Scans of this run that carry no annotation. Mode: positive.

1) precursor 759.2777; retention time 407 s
mass  int
124.9994  2
184.0726  100
185.0752  8

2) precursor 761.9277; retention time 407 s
mass  int
86.0971  4
124.9995  9
184.0722  100
184.8499  3
184.8637  4
184.9590  7
185.0746  34
186.0774  3
496.3375  2
497.3413  3
578.5176  2
759.1481  16
759.5694  4

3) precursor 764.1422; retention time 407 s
mass  int
124.9986  3
184.0727  100
185.0754  35
186.0767  23
187.0794  2
579.5336  9
762.5887  65

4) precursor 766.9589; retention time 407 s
mass  int
184.0718  43
185.0755  13
186.0770  12
187.0818  2
579.5312  7
625.5120  9
626.5220  6
762.5842  9
763.5901  82
764.5915  100

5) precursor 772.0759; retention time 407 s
mass  int
184.0725  100
185.0751  4
577.5136  2
579.5366  2
599.5005  5
625.5153  5
626.5199  5
723.4891  5
724.4962  5
760.5828  42
761.5858  39
762.5858  8
763.5901  18
764.5918  20
766.5786  21
767.5674  9

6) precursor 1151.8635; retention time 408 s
mass  int
184.0726  42
723.4960  2
760.5816  33
761.5849  19
782.5648  38
783.5695  20
784.5718  2
794.6022  100

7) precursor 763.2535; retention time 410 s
mass  int
124.9988  3
184.0728  100
185.0757  32
186.0770  20
761.1479  3

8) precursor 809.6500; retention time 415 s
mass  int
184.0728  100
185.0747  4
626.5164  3
750.5084  4
786.5979  4
788.6037  13
809.6443  80

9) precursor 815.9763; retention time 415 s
mass  int
184.0724  46
185.0756  4
186.0763  3
626.5157  3
750.5092  4
808.5717  2
809.5842  19
809.6477  11
810.5961  100

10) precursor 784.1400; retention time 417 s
mass  int
184.0722  83
185.0748  4
748.5823  100

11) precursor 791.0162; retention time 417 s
mass  int
124.9988  2
184.0719  60
185.0753  21
186.0769  21
187.0798  5
628.5867  3
748.5813  8
783.5734  9
784.5780  100

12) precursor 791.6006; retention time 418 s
mass  int
184.0718  16
185.0756  8
186.0764  9
187.0793  3
188.0801  1
610.5750  1
611.5739  1
628.5828  1
629.5879  2
651.5316  2
784.5842  4
788.0833  1
788.6193  1
791.6108  100

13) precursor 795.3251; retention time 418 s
mass  int
184.0725  29
185.0753  2
786.5990  100
787.6017  27
790.6105  3
791.6130  11

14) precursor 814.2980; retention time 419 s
mass  int
184.0724  100
185.0755  24
186.0766  13
786.5974  32
787.6003  9
795.6049  14
812.0064  3

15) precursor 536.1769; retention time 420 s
mass  int
149.0432  6
167.0539  11
223.0629  3
225.0414  3
239.0931  6
281.0495  8
283.0285  4
299.0603  100
344.9757  16
359.0261  14
415.0349  25
503.1053  35
519.1356  29

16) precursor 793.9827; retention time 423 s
mass  int
184.0724  55
367.3179  4
653.5468  44
774.5963  100
786.6009  2

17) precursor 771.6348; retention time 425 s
mass  int
184.0721  28
603.5325  68
628.5338  8
629.5433  10
630.5485  100
744.5533  9

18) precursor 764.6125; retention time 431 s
mass  int
184.0716  21
185.0747  1
186.0769  1
364.2597  2
378.2745  1
387.2880  2
389.3028  7
579.5306  11
611.5370  4
623.5325  1
752.5546  16
762.1678  1
764.6085  100

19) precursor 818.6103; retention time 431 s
mass  int
184.0718  18
579.5300  2
635.5372  1
759.5264  4
760.5807  4
764.6084  18
818.6020  100

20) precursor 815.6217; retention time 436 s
mass  int
184.0724  35
185.0747  4
186.0757  3
812.6129  52
815.6230  100

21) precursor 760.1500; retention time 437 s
mass  int
184.0726  91
185.0751  4
253.2512  3
296.2933  2
327.2862  2
579.5323  100
720.5535  3

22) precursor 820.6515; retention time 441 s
mass  int
184.0723  28
653.5473  6
679.5641  4
762.5984  100
794.6010  22

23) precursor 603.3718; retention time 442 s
mass  int
143.0154  20
161.0279  2
329.2130  49
347.2263  5
515.4119  100
532.4362  22

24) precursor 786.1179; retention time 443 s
mass  int
184.0725  100
185.0750  5
764.6027  32

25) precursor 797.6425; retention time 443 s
mass  int
184.0723  100
185.0748  9
655.5603  10
656.5637  18
784.5762  11
788.6140  3

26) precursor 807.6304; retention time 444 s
mass  int
184.0723  28
185.0752  4
579.5296  7
624.5654  6
656.5625  9
720.5500  5
748.5561  12
784.5715  3
796.6099  5
797.6204  100
807.6296  97

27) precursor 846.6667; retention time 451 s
mass  int
184.0720  12
684.6379  2
788.6127  100
826.6274  10
846.6606  28

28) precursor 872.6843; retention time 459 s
mass  int
184.0725  11
677.5453  4
801.5367  5
814.6292  100
860.6090  27
872.6803  28

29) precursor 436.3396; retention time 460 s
mass  int
149.0225  39
167.0333  8
261.1417  2
279.1558  13
301.1417  5
337.2039  3
391.2823  34
413.1788  2
413.2672  100
436.3420  29

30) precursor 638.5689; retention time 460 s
mass  int
337.2738  2
338.2766  4
339.2838  4
340.2934  4
603.5250  12
615.4921  100
638.5655  13

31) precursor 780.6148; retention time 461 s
mass  int
184.0725  10
307.2998  2
389.3042  68
392.2919  25
512.3104  5
597.4843  5
627.5679  16
639.5691  100
721.5044  41
762.5807  3
768.5886  26

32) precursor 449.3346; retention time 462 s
mass  int
59.0617  100
449.3331  16

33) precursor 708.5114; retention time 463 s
mass  int
339.2875  3
439.2015  3
495.2632  12
551.3246  15
567.5545  2
601.5178  4
607.3881  28
636.5562  2
660.5566  3
663.4516  64
667.2316  2
685.4323  54
708.5094  100

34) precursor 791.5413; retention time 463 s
mass  int
184.0717  16
390.3094  2
599.4971  2
641.5812  18
723.4902  3
750.5610  8
782.5676  100
791.5504  3

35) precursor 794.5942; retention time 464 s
mass  int
132.1403  7
184.0722  22
185.0752  4
186.0762  4
599.4717  2
599.5038  3
607.3918  2
641.5803  18
653.5829  11
723.4923  7
735.4921  2
735.5167  8
750.5491  6
782.5671  100
791.5323  4
791.5735  7
791.6238  56
791.6804  8
794.6008  92

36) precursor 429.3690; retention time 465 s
mass  int
57.0755  3
135.1267  5
149.0975  9
163.1131  4
165.0899  21
191.1060  3
201.1311  1
429.3714  100

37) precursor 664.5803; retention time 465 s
mass  int
143.0150  14
151.0946  19
165.0880  6
205.1230  4
311.2892  4
329.2156  31
333.2996  9
383.1374  8
384.1377  5
395.2700  3
413.2890  6
429.3142  8
429.3697  29
439.1981  13
440.2117  19
495.2659  22
496.2662  85
515.4119  63
532.3806  3
532.4001  3
532.4387  22
532.5300  44
551.3286  36
552.3283  70
607.4098  9
608.3908  94
647.5101  6
664.5802  100

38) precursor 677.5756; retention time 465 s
mass  int
59.0624  4
329.2127  5
383.1349  4
384.1443  7
429.3649  3
439.1989  9
440.2064  10
495.2642  11
496.2689  48
515.4029  11
532.4554  2
532.5291  8
551.3268  9
552.3291  45
607.4011  3
608.3895  42
617.1777  19
647.5568  4
664.3270  3
664.4552  100
664.5025  6
664.5844  13
677.5824  3

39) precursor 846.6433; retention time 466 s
mass  int
184.0724  29
652.5984  3
776.5897  6
782.5637  2
787.5617  3
788.6115  35
788.6665  20
835.6614  11
840.6427  80
846.6331  100

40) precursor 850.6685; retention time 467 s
mass  int
184.0719  20
671.6332  1
787.5613  2
788.6127  20
788.6649  10
792.6323  1
833.6761  2
840.6430  6
846.6323  55
846.7134  2
850.6611  100

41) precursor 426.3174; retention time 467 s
mass  int
86.0975  9
87.0457  5
101.0621  17
118.9197  9
136.9281  6
154.9400  2
162.9442  25
172.9420  8
180.9549  44
184.0734  19
190.9637  4
198.9663  45
198.9869  6
216.9753  84
240.0263  17
258.0412  38
258.0624  5
264.2682  100
300.0883  6
409.2733  75
422.3242  11
422.3346  7

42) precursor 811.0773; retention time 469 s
mass  int
124.9993  2
146.9809  2
184.0727  100
185.0767  4
626.5186  3
626.5824  54
627.5316  5
627.5870  27
628.5914  4
668.5979  5
750.5742  79
751.5787  47
752.5745  6
776.5873  3
786.5903  4
787.6013  2
787.6614  5
793.6611  2
807.0515  5
808.5799  6

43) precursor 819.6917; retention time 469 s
mass  int
184.0723  13
185.0750  1
586.5833  1
604.6024  1
612.6041  2
626.5806  1
627.5854  3
630.6196  1
636.6238  3
750.5722  1
751.5748  5
752.5851  1
760.5234  1
760.6171  11
761.5808  8
766.5474  1
776.5778  1
786.6039  1
787.6648  1
808.5798  1
809.6465  2
810.6013  12
810.6506  9
811.6011  12
811.6606  5
813.7010  1
819.6879  100

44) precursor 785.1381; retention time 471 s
mass  int
184.0724  25
643.5904  4
644.5951  2
774.6319  100

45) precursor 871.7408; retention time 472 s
mass  int
184.0727  29
787.6017  2
787.6644  17
813.6811  100
871.7324  14

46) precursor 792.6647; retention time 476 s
mass  int
184.0721  39
185.0747  5
186.0771  2
264.2672  15
612.6025  6
630.6198  2
790.6285  100

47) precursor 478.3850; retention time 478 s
mass  int
88.0754  2
88.1126  100
301.1359  3
413.2657  95
461.2841  3
478.3864  42

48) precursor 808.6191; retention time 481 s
mass  int
184.0720  19
603.5306  3
625.5141  9
641.5837  59
667.5992  100
749.5056  17
782.5854  81
805.9910  2

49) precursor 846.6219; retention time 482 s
mass  int
184.0722  2
282.2788  3
641.5856  1
648.6302  4
649.5115  3
663.5654  4
666.6382  24
684.6472  56
773.5043  2
787.5588  21
788.6115  14
816.6426  3
832.5787  13
832.6579  60
846.6331  100

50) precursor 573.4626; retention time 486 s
mass  int
59.0621  52
356.2880  4
391.2784  14
436.3372  30
449.2257  3
449.2422  5
449.2816  20
449.3355  100
449.3783  3
571.6178  3
573.4656  83

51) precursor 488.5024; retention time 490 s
mass  int
89.0572  6
107.0701  33
254.0260  4
275.2656  6
289.2778  18
327.2639  2
341.2006  5
391.3293  3
471.3316  36
478.2091  3
478.3603  8
478.3891  100
488.5080  48

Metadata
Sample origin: Mus musculus
Preparation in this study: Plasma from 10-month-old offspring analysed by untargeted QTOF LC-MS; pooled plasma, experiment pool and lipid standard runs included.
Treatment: maternal control diet plus BPA
Time: 10 months
Material: plasma
Study: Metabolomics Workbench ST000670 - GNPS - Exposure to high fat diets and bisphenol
